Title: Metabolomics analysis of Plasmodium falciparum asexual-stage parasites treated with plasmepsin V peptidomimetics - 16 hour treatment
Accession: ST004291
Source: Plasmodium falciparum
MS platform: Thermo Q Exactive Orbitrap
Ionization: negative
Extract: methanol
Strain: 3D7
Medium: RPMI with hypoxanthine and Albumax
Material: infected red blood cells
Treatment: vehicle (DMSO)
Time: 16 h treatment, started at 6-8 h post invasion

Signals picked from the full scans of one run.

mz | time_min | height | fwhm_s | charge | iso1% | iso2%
719.764 | 4.91 | 1.3e5 | 6 | - | - | -
614.803 | 4.93 | 1.2e5 | 9 | - | - | -
754.086 | 4.93 | 9.2e4 | 23 | - | - | -
348.888 | 4.94 | 2.0e5 | 12 | - | - | -
652.790 | 4.94 | 1.1e5 | 27 | - | - | -
580.315 | 4.94 | 8.9e4 | 7 | - | - | -
743.545 | 4.94 | 8.8e4 | 11 | - | - | -
848.666 | 4.94 | 8.1e4 | 8 | - | - | -
208.954 | 4.96 | 2.2e5 | 126 | - | - | -
506.793 | 4.96 | 5.1e4 | 19 | - | - | -
123.971 | 4.98 | 2.7e5 | 90 | - | - | -
101.989 | 4.98 | 2.0e5 | 51 | - | - | -
188.908 | 4.98 | 1.6e5 | 6 | - | - | -
122.977 | 4.98 | 1.5e5 | 22 | - | - | -
168.962 | 4.98 | 1.4e5 | 8 | - | - | -
122.951 | 4.98 | 1.0e5 | 6 | - | - | -
206.047 | 4.99 | 1.2e5 | 8 | - | - | -
228.889 | 4.99 | 1.1e5 | 10 | - | - | -
312.011 | 4.99 | 1.1e5 | 14 | - | - | -
833.518 | 4.99 | 8.2e4 | 24 | - | - | -
666.282 | 4.99 | 5.0e4 | 11 | - | - | -
368.384 | 5.01 | 2.8e5 | 169 | - | - | -
568.833 | 5.01 | 2.5e5 | 43 | - | - | -
379.889 | 5.01 | 8.8e4 | 6 | - | - | -
290.029 | 5.02 | 7.7e4 | 16 | - | - | -
694.808 | 5.05 | 7.5e4 | 6 | - | - | -
673.484 | 5.05 | 4.9e4 | 20 | - | - | -
122.958 | 5.07 | 1.4e5 | 9 | - | - | -
547.828 | 5.07 | 8.1e4 | 51 | - | - | -
353.049 | 5.08 | 2.5e5 | 44 | - | - | -
186.972 | 5.08 | 1.8e5 | 103 | - | - | -
515.850 | 5.08 | 1.2e5 | 6 | - | - | -
557.843 | 5.08 | 7.7e4 | 12 | - | - | -
125.900 | 5.10 | 1.0e5 | 8 | - | - | -
122.981 | 5.10 | 9.1e4 | 15 | - | - | -
380.891 | 5.10 | 5.0e4 | 12 | - | - | -
228.913 | 5.12 | 1.6e5 | 4 | - | - | -
188.962 | 5.12 | 1.4e5 | 17 | - | - | -
716.792 | 5.12 | 8.5e4 | 19 | - | - | -
495.842 | 5.13 | 1.3e5 | 5 | - | - | -
736.798 | 5.13 | 9.8e4 | 4 | - | - | -
100.993 | 5.15 | 9.4e4 | 21 | - | - | -
729.564 | 5.15 | 4.9e4 | 13 | - | - | -
508.837 | 5.16 | 1.3e5 | 5 | - | - | -
100.998 | 5.16 | 8.2e4 | 9 | - | - | -
441.891 | 5.16 | 7.3e4 | 13 | - | - | -
368.884 | 5.18 | 1.8e5 | 25 | - | - | -
621.816 | 5.18 | 1.4e5 | 36 | - | - | -
91.638 | 5.18 | 8.5e4 | 22 | - | - | -
506.793 | 5.18 | 5.5e4 | 81 | - | - | -
116.929 | 5.19 | 3.0e5 | 175 | - | - | -
228.908 | 5.19 | 2.0e5 | 83 | - | - | -
123.902 | 5.19 | 1.6e5 | 33 | - | - | -
141.982 | 5.19 | 1.5e5 | 6 | - | - | -
188.916 | 5.19 | 1.2e5 | 43 | - | - | -
666.281 | 5.19 | 9.8e4 | 7 | - | - | -
780.592 | 5.19 | 7.2e4 | 11 | - | - | -
274.926 | 5.21 | 9.1e4 | 30 | - | - | -
526.835 | 5.23 | 2.0e5 | 14 | - | - | -
122.958 | 5.23 | 1.4e5 | 27 | - | - | -
188.911 | 5.24 | 1.4e5 | 13 | - | - | -
357.908 | 5.24 | 9.4e4 | 11 | - | - | -
116.935 | 5.24 | 8.3e4 | 7 | - | - | -
548.826 | 5.26 | 9.8e4 | 7 | - | - | -
866.719 | 5.27 | 7.2e4 | 4 | - | - | -
314.919 | 5.29 | 1.6e5 | 19 | - | - | -
102.990 | 5.29 | 1.5e5 | 34 | - | - | -
325.904 | 5.29 | 1.1e5 | 7 | - | - | -
206.970 | 5.29 | 1.0e5 | 12 | - | - | -
931.693 | 5.29 | 9.8e4 | 6 | - | - | -
779.582 | 5.30 | 1.2e5 | 15 | - | - | -
652.789 | 5.30 | 1.0e5 | 8 | - | - | -
506.871 | 5.30 | 4.7e4 | 13 | - | - | -
614.802 | 5.32 | 1.1e5 | 9 | - | - | -
694.808 | 5.32 | 9.8e4 | 12 | - | - | -
872.660 | 5.32 | 8.7e4 | 8 | - | - | -
904.553 | 5.32 | 7.5e4 | 9 | - | - | -
792.248 | 5.32 | 4.7e4 | 5 | - | - | -
769.772 | 5.34 | 8.5e4 | 4 | - | - | -
743.544 | 5.34 | 4.8e4 | 9 | - | - | -
758.772 | 5.35 | 8.8e4 | 8 | - | - | -
833.745 | 5.35 | 7.9e4 | 7 | - | - | -
228.913 | 5.37 | 1.6e5 | 11 | - | - | -
845.230 | 5.37 | 8.9e4 | 8 | - | - | -
736.801 | 5.37 | 7.7e4 | 4 | - | - | -
723.514 | 5.37 | 7.5e4 | 21 | - | - | -
822.581 | 5.37 | 7.3e4 | 5 | - | - | -
643.798 | 5.38 | 1.1e5 | 8 | - | - | -
228.977 | 5.38 | 1.0e5 | 11 | - | - | -
294.969 | 5.38 | 6.2e4 | 7 | - | - | -
295.406 | 5.40 | 2.1e5 | 52 | - | - | -
866.722 | 5.40 | 8.6e4 | 5 | - | - | -
294.869 | 5.41 | 1.3e5 | 20 | - | - | -
206.930 | 5.41 | 7.9e4 | 8 | - | - | -
188.910 | 5.43 | 2.3e5 | 15 | - | - | -
188.973 | 5.43 | 1.5e5 | 9 | - | - | -
789.406 | 5.43 | 1.4e5 | 8 | - | - | -
100.973 | 5.43 | 1.2e5 | 5 | - | - | -
122.984 | 5.43 | 1.0e5 | 11 | - | - | -
610.825 | 5.43 | 9.6e4 | 7 | - | - | -
762.512 | 5.43 | 8.9e4 | 8 | - | - | -
184.940 | 5.43 | 8.2e4 | 10 | - | - | -
206.988 | 5.43 | 6.1e4 | 9 | - | - | -
560.317 | 5.46 | 9.5e4 | 9 | - | - | -
950.691 | 5.49 | 1.4e5 | 8 | - | - | -
188.963 | 5.51 | 1.4e5 | 45 | - | - | -
100.978 | 5.51 | 1.0e5 | 8 | - | - | -
864.728 | 5.51 | 7.2e4 | 18 | - | - | -
590.815 | 5.52 | 2.7e5 | 175 | - | - | -
228.913 | 5.52 | 1.7e5 | 7 | - | - | -
485.854 | 5.52 | 1.1e5 | 7 | - | - | -
666.282 | 5.52 | 1.0e5 | 8 | - | - | -
860.051 | 5.52 | 1.0e5 | 8 | - | - | -
379.889 | 5.56 | 1.1e5 | 11 | - | - | -
100.997 | 5.56 | 9.8e4 | 7 | - | - | -
290.030 | 5.56 | 8.1e4 | 9 | - | - | -
838.063 | 5.57 | 1.2e5 | 8 | - | - | -
125.900 | 5.57 | 9.1e4 | 4 | - | - | -
142.982 | 5.57 | 8.2e4 | 9 | - | - | -
507.836 | 5.59 | 2.1e5 | 73 | - | - | -
269.928 | 5.59 | 8.2e4 | 46 | - | - | -
122.955 | 5.59 | 8.1e4 | 21 | - | - | -
791.595 | 5.60 | 8.5e4 | 9 | - | - | -
648.119 | 5.60 | 7.7e4 | 9 | - | - | -
100.002 | 5.62 | 8.9e4 | 5 | - | - | -
526.835 | 5.63 | 2.4e5 | 9 | - | - | -
716.789 | 5.63 | 9.5e4 | 17 | - | - | -
719.766 | 5.63 | 8.2e4 | 9 | - | - | -
673.483 | 5.65 | 9.7e4 | 6 | - | - | -
91.639 | 5.65 | 7.7e4 | 12 | - | - | -
866.719 | 5.65 | 7.0e4 | 9 | - | - | -
420.878 | 5.67 | 8.2e4 | 7 | - | - | -
1142.619 | 5.67 | 8.0e4 | 15 | - | - | -
339.200 | 5.67 | 7.0e4 | 6 | - | - | -
765.577 | 5.67 | 5.6e4 | 17 | - | - | -
188.907 | 5.70 | 2.0e5 | 9 | - | - | -
848.664 | 5.70 | 1.6e5 | 15 | 1 | 47 | -
122.977 | 5.70 | 1.3e5 | 8 | - | - | -
663.807 | 5.70 | 1.1e5 | 36 | - | - | -
736.799 | 5.70 | 8.3e4 | 8 | - | - | -
845.644 | 5.70 | 7.8e4 | 34 | - | - | -
368.884 | 5.71 | 1.8e5 | 37 | - | - | -
728.561 | 5.71 | 1.4e5 | 21 | - | - | -
206.917 | 5.71 | 9.1e4 | 10 | - | - | -
780.760 | 5.73 | 1.1e5 | 12 | - | - | -
707.772 | 5.73 | 1.0e5 | 14 | - | - | -
122.000 | 5.73 | 9.8e4 | 7 | - | - | -
297.153 | 5.73 | 7.0e4 | 5 | - | - | -
122.951 | 5.75 | 1.5e5 | 9 | - | - | -
794.560 | 5.75 | 1.0e5 | 14 | - | - | -
752.558 | 5.75 | 9.3e4 | 17 | - | - | -
144.955 | 5.75 | 7.1e4 | 6 | - | - | -
228.979 | 5.76 | 1.5e5 | 8 | - | - | -
970.691 | 5.76 | 1.1e5 | 43 | - | - | -
122.980 | 5.76 | 7.5e4 | 10 | - | - | -
348.888 | 5.78 | 2.1e5 | 54 | - | - | -
729.566 | 5.79 | 1.0e5 | 4 | - | - | -
747.791 | 5.79 | 7.9e4 | 17 | - | - | -
184.951 | 5.79 | 5.5e4 | 5 | - | - | -
122.958 | 5.81 | 1.3e5 | 29 | - | - | -
1003.670 | 5.81 | 1.1e5 | 10 | - | - | -
855.728 | 5.81 | 1.0e5 | 7 | - | - | -
812.540 | 5.81 | 9.4e4 | 17 | - | - | -
354.052 | 5.81 | 7.7e4 | 11 | - | - | -
130.087 | 5.81 | 6.4e4 | 7 | - | - | -
705.799 | 5.82 | 8.7e4 | 8 | - | - | -
739.263 | 5.82 | 7.2e4 | 12 | - | - | -
91.639 | 5.84 | 8.0e4 | 16 | - | - | -
719.265 | 5.86 | 1.2e5 | 8 | - | - | -
325.904 | 5.86 | 1.0e5 | 5 | - | - | -
294.869 | 5.86 | 9.5e4 | 8 | - | - | -
822.583 | 5.86 | 8.4e4 | 22 | - | - | -
800.508 | 5.86 | 6.9e4 | 10 | - | - | -
780.590 | 5.87 | 9.9e4 | 5 | - | - | -
290.029 | 5.87 | 6.5e4 | 11 | - | - | -
931.697 | 5.89 | 9.5e4 | 12 | - | - | -
666.782 | 5.89 | 7.7e4 | 6 | - | - | -
764.569 | 5.90 | 1.7e5 | 20 | 1 | 24 | -
643.798 | 5.90 | 1.3e5 | 11 | - | - | -
312.011 | 5.90 | 1.0e5 | 13 | - | - | -
100.999 | 5.90 | 1.0e5 | 7 | - | - | -
242.947 | 5.92 | 3.0e5 | 66 | - | - | -
613.300 | 5.92 | 1.3e5 | 10 | - | - | -
495.841 | 5.92 | 1.1e5 | 30 | - | - | -
108.996 | 5.92 | 7.2e4 | 13 | - | - | -
673.484 | 5.92 | 6.9e4 | 10 | - | - | -
811.765 | 5.92 | 6.4e4 | 5 | - | - | -
188.906 | 5.94 | 2.4e5 | 9 | - | - | -
228.888 | 5.94 | 2.0e5 | 9 | - | - | -
146.980 | 5.94 | 1.4e5 | 9 | - | - | -
100.973 | 5.94 | 1.2e5 | 8 | - | - | -
206.913 | 5.94 | 9.5e4 | 8 | - | - | -
1142.619 | 5.94 | 8.3e4 | 19 | - | - | -
334.963 | 5.94 | 6.3e4 | 8 | - | - | -
184.939 | 5.94 | 5.7e4 | 9 | - | - | -
744.556 | 5.95 | 1.7e5 | 54 | 1 | 46 | -
621.817 | 5.95 | 1.7e5 | 23 | - | - | -
122.977 | 5.95 | 1.2e5 | 11 | - | - | -
758.760 | 5.95 | 1.1e5 | 4 | - | - | -
772.247 | 5.95 | 9.2e4 | 8 | - | - | -
800.773 | 5.95 | 7.6e4 | 7 | - | - | -
136.983 | 5.97 | 1.2e5 | 28 | - | - | -
100.975 | 5.97 | 9.7e4 | 12 | - | - | -
188.968 | 5.98 | 2.5e5 | 13 | - | - | -
158.991 | 5.98 | 2.0e5 | 98 | - | - | -
228.970 | 5.98 | 1.8e5 | 13 | - | - | -
674.799 | 5.98 | 1.7e5 | 7 | - | - | -
950.695 | 5.98 | 1.7e5 | 8 | - | - | -
188.916 | 5.98 | 1.6e5 | 7 | - | - | -
122.983 | 5.98 | 1.5e5 | 8 | - | - | -
154.994 | 5.98 | 1.3e5 | 63 | - | - | -
767.418 | 5.98 | 1.2e5 | 14 | - | - | -
100.997 | 5.98 | 1.2e5 | 7 | - | - | -
228.901 | 5.98 | 1.2e5 | 11 | - | - | -
282.940 | 5.98 | 9.8e4 | 13 | - | - | -
294.938 | 5.98 | 9.6e4 | 28 | - | - | -
895.654 | 5.98 | 8.1e4 | 30 | - | - | -
825.228 | 5.98 | 7.1e4 | 16 | - | - | -
184.996 | 5.98 | 6.4e4 | 8 | - | - | -
166.983 | 5.98 | 5.9e4 | 13 | - | - | -
140.997 | 5.98 | 5.2e4 | 12 | - | - | -
610.825 | 6.00 | 1.3e5 | 28 | - | - | -
548.826 | 6.00 | 1.0e5 | 4 | - | - | -
144.996 | 6.00 | 6.5e4 | 9 | - | - | -
184.936 | 6.00 | 4.7e4 | 9 | - | - | -
124.001 | 6.01 | 5.9e4 | 10 | - | - | -
122.954 | 6.03 | 1.2e5 | 8 | - | - | -
144.046 | 6.03 | 8.6e4 | 11 | - | - | -
119.050 | 6.03 | 7.8e4 | 12 | - | - | -
683.819 | 6.03 | 7.5e4 | 10 | - | - | -
206.918 | 6.03 | 7.0e4 | 5 | - | - | -
848.666 | 6.05 | 1.6e5 | 101 | - | - | -
122.984 | 6.05 | 1.4e5 | 15 | - | - | -
886.728 | 6.05 | 1.2e5 | 8 | - | - | -
838.059 | 6.05 | 1.0e5 | 11 | - | - | -
648.120 | 6.05 | 7.8e4 | 16 | - | - | -
845.230 | 6.06 | 7.7e4 | 15 | - | - | -
599.833 | 6.08 | 8.1e4 | 10 | - | - | -
864.728 | 6.08 | 7.7e4 | 5 | - | - | -
303.909 | 6.09 | 1.4e5 | 41 | - | - | -
666.281 | 6.09 | 1.1e5 | 6 | - | - | -
747.792 | 6.09 | 1.0e5 | 8 | - | - | -
580.314 | 6.09 | 9.8e4 | 10 | - | - | -
754.085 | 6.11 | 1.5e5 | 19 | - | - | -
861.673 | 6.11 | 1.2e5 | 17 | 1 | 30 | -
1001.334 | 6.11 | 1.2e5 | 10 | - | - | -
960.674 | 6.11 | 8.4e4 | 11 | - | - | -
792.245 | 6.11 | 7.7e4 | 15 | - | - | -
163.964 | 6.11 | 7.4e4 | 13 | - | - | -
980.640 | 6.11 | 7.1e4 | 16 | - | - | -
736.800 | 6.13 | 9.0e4 | 4 | - | - | -
228.893 | 6.14 | 1.4e5 | 5 | - | - | -
91.639 | 6.14 | 7.9e4 | 21 | - | - | -
504.860 | 6.14 | 6.8e4 | 12 | - | - | -
686.781 | 6.14 | 6.5e4 | 5 | - | - | -
560.817 | 6.14 | 6.0e4 | 14 | - | - | -
887.691 | 6.16 | 9.8e4 | 18 | - | - | -
944.023 | 6.16 | 7.6e4 | 8 | - | - | -
748.530 | 6.16 | 6.9e4 | 9 | - | - | -
354.052 | 6.16 | 6.6e4 | 14 | - | - | -
873.384 | 6.17 | 1.1e5 | 10 | - | - | -
198.984 | 6.19 | 1.4e5 | 67 | - | - | -
122.958 | 6.19 | 9.5e4 | 10 | - | - | -
441.891 | 6.19 | 6.4e4 | 44 | - | - | -
368.885 | 6.21 | 1.7e5 | 47 | - | - | -
789.552 | 6.21 | 6.5e4 | 13 | - | - | -
959.670 | 6.22 | 1.4e5 | 23 | - | - | -
420.876 | 6.22 | 1.1e5 | 11 | - | - | -
557.842 | 6.22 | 1.1e5 | 11 | - | - | -
515.851 | 6.22 | 1.0e5 | 24 | - | - | -
769.772 | 6.22 | 9.5e4 | 6 | - | - | -
1089.639 | 6.22 | 7.2e4 | 16 | - | - | -
694.808 | 6.24 | 1.1e5 | 31 | - | - | -
727.777 | 6.24 | 7.8e4 | 8 | - | - | -
323.905 | 6.25 | 6.5e4 | 11 | - | - | -
860.050 | 6.27 | 1.1e5 | 10 | - | - | -
673.483 | 6.27 | 1.0e5 | 5 | - | - | -
100.979 | 6.27 | 8.9e4 | 20 | - | - | -
849.668 | 6.27 | 7.9e4 | 10 | - | - | -
730.785 | 6.27 | 6.6e4 | 14 | - | - | -
765.576 | 6.27 | 6.3e4 | 10 | - | - | -
738.113 | 6.27 | 6.2e4 | 10 | - | - | -
732.095 | 6.29 | 1.4e5 | 5 | - | - | -
228.977 | 6.29 | 1.2e5 | 13 | - | - | -
188.916 | 6.29 | 9.9e4 | 11 | - | - | -
228.901 | 6.29 | 7.8e4 | 11 | - | - | -
836.546 | 6.29 | 7.1e4 | 18 | - | - | -
108.996 | 6.29 | 6.5e4 | 19 | - | - | -
957.656 | 6.30 | 1.6e5 | 50 | - | - | -
188.972 | 6.30 | 1.5e5 | 9 | - | - | -
228.894 | 6.30 | 1.2e5 | 20 | - | - | -
273.925 | 6.30 | 1.1e5 | 36 | - | - | -
122.984 | 6.30 | 1.1e5 | 5 | - | - | -
652.815 | 6.30 | 1.1e5 | 11 | - | - | -
726.585 | 6.30 | 7.8e4 | 8 | - | - | -
822.583 | 6.30 | 6.2e4 | 16 | - | - | -
122.958 | 6.32 | 1.2e5 | 15 | - | - | -
724.779 | 6.32 | 7.2e4 | 6 | - | - | -
184.951 | 6.32 | 6.2e4 | 15 | - | - | -
228.884 | 6.32 | 4.7e4 | 8 | - | - | -
172.134 | 6.33 | 2.0e5 | 45 | - | - | -
85.027 | 6.33 | 1.7e5 | 39 | - | - | -
826.731 | 6.33 | 1.1e5 | 16 | - | - | -
294.869 | 6.33 | 9.5e4 | 34 | - | - | -
800.772 | 6.33 | 8.5e4 | 9 | - | - | -
702.794 | 6.33 | 5.2e4 | 10 | - | - | -
621.816 | 6.35 | 1.7e5 | 48 | - | - | -
895.371 | 6.35 | 1.1e5 | 4 | - | - | -
686.281 | 6.35 | 8.5e4 | 11 | - | - | -
772.248 | 6.37 | 9.3e4 | 8 | - | - | -
960.674 | 6.37 | 7.5e4 | 19 | - | - | -
958.661 | 6.38 | 9.0e4 | 40 | - | - | -
91.639 | 6.38 | 8.7e4 | 14 | - | - | -
548.826 | 6.38 | 7.0e4 | 8 | - | - | -
878.209 | 6.38 | 6.7e4 | 6 | - | - | -
683.441 | 6.40 | 2.4e5 | 35 | - | - | -
780.761 | 6.40 | 1.1e5 | 10 | - | - | -
188.954 | 6.41 | 1.4e5 | 35 | - | - | -
122.951 | 6.41 | 9.5e4 | 5 | - | - | -
100.996 | 6.41 | 9.4e4 | 11 | - | - | -
972.684 | 6.41 | 9.1e4 | 7 | - | - | -
984.176 | 6.41 | 4.8e4 | 9 | - | - | -
855.730 | 6.43 | 9.3e4 | 31 | - | - | -
661.451 | 6.43 | 7.7e4 | 11 | - | - | -
652.788 | 6.43 | 7.0e4 | 6 | - | - | -
890.706 | 6.43 | 6.2e4 | 9 | - | - | -
792.744 | 6.43 | 5.2e4 | 9 | - | - | -
862.678 | 6.45 | 7.4e4 | 22 | - | - | -
641.825 | 6.45 | 6.5e4 | 19 | - | - | -
100.978 | 6.46 | 8.2e4 | 13 | - | - | -
898.211 | 6.46 | 7.5e4 | 9 | - | - | -
897.712 | 6.48 | 2.0e5 | 86 | - | - | -
774.546 | 6.48 | 6.1e4 | 18 | - | - | -
184.951 | 6.48 | 5.3e4 | 9 | - | - | -
188.916 | 6.49 | 1.1e5 | 5 | - | - | -
833.745 | 6.49 | 1.1e5 | 8 | - | - | -
666.782 | 6.49 | 8.8e4 | 14 | - | - | -
142.982 | 6.49 | 8.2e4 | 14 | - | - | -
269.928 | 6.49 | 7.3e4 | 7 | - | - | -
979.349 | 6.49 | 6.2e4 | 11 | - | - | -
695.466 | 6.49 | 6.1e4 | 10 | - | - | -
758.775 | 6.51 | 1.2e5 | 6 | - | - | -
188.968 | 6.51 | 9.1e4 | 7 | - | - | -
228.969 | 6.51 | 6.9e4 | 7 | - | - | -
290.029 | 6.51 | 6.1e4 | 6 | - | - | -
689.452 | 6.51 | 6.1e4 | 7 | - | - | -
526.832 | 6.53 | 2.3e5 | 135 | - | - | -
303.909 | 6.53 | 1.6e5 | 25 | - | - | -
188.911 | 6.53 | 1.5e5 | 9 | - | - | -
716.789 | 6.53 | 1.4e5 | 6 | - | - | -
129.017 | 6.53 | 1.3e5 | 22 | - | - | -
860.050 | 6.53 | 1.1e5 | 13 | - | - | -
122.977 | 6.53 | 9.1e4 | 20 | - | - | -
738.113 | 6.53 | 7.6e4 | 12 | - | - | -
94.981 | 6.54 | 2.0e5 | 63 | - | - | -
188.962 | 6.54 | 9.6e4 | 26 | - | - | -
887.690 | 6.54 | 9.5e4 | 10 | 1 | 34 | -
1142.618 | 6.54 | 8.4e4 | 23 | - | - | -
825.230 | 6.54 | 7.6e4 | 14 | - | - | -
630.834 | 6.54 | 5.8e4 | 10 | - | - | -
822.755 | 6.56 | 9.9e4 | 23 | - | - | -
845.230 | 6.56 | 7.7e4 | 11 | - | - | -
648.119 | 6.56 | 6.9e4 | 16 | - | - | -
560.818 | 6.56 | 6.8e4 | 9 | - | - | -
780.591 | 6.56 | 6.4e4 | 5 | - | - | -
654.789 | 6.57 | 2.8e5 | 101 | - | - | -
601.806 | 6.57 | 1.8e5 | 19 | - | - | -
789.406 | 6.57 | 1.6e5 | 17 | - | - | -
749.764 | 6.57 | 1.4e5 | 14 | - | - | -
1003.671 | 6.57 | 8.3e4 | 15 | - | - | -
91.639 | 6.57 | 7.9e4 | 12 | - | - | -
1116.637 | 6.57 | 7.1e4 | 10 | - | - | -
872.664 | 6.57 | 5.6e4 | 7 | - | - | -
902.706 | 6.57 | 4.7e4 | 32 | - | - | -
873.382 | 6.61 | 1.2e5 | 5 | - | - | -
256.236 | 6.61 | 9.4e4 | 14 | - | - | -
727.780 | 6.61 | 8.2e4 | 14 | - | - | -
754.421 | 6.61 | 5.7e4 | 13 | - | - | -
906.733 | 6.62 | 6.0e4 | 4 | - | - | -
170.997 | 6.62 | 5.4e4 | 5 | - | - | -
666.280 | 6.64 | 1.0e5 | 14 | - | - | -
599.833 | 6.64 | 5.9e4 | 11 | - | - | -
861.674 | 6.65 | 1.1e5 | 15 | - | - | -
901.703 | 6.65 | 1.0e5 | 9 | - | - | -
981.651 | 6.65 | 8.8e4 | 5 | - | - | -
193.123 | 6.65 | 7.8e4 | 6 | - | - | -
547.827 | 6.65 | 7.6e4 | 22 | - | - | -
188.968 | 6.67 | 1.8e5 | 4 | - | - | -
122.983 | 6.67 | 1.3e5 | 6 | - | - | -
188.906 | 6.67 | 1.3e5 | 6 | - | - | -
228.969 | 6.67 | 1.2e5 | 10 | - | - | -
100.997 | 6.67 | 1.0e5 | 13 | - | - | -
122.951 | 6.67 | 8.6e4 | 6 | - | - | -
652.790 | 6.67 | 7.5e4 | 12 | - | - | -
248.582 | 6.67 | 7.1e4 | 10 | - | - | -
206.982 | 6.67 | 6.3e4 | 4 | - | - | -
749.542 | 6.67 | 5.2e4 | 19 | - | - | -
758.781 | 6.69 | 8.7e4 | 15 | - | - | -
100.993 | 6.69 | 5.3e4 | 5 | - | - | -
334.855 | 6.69 | 4.9e4 | 11 | - | - | -
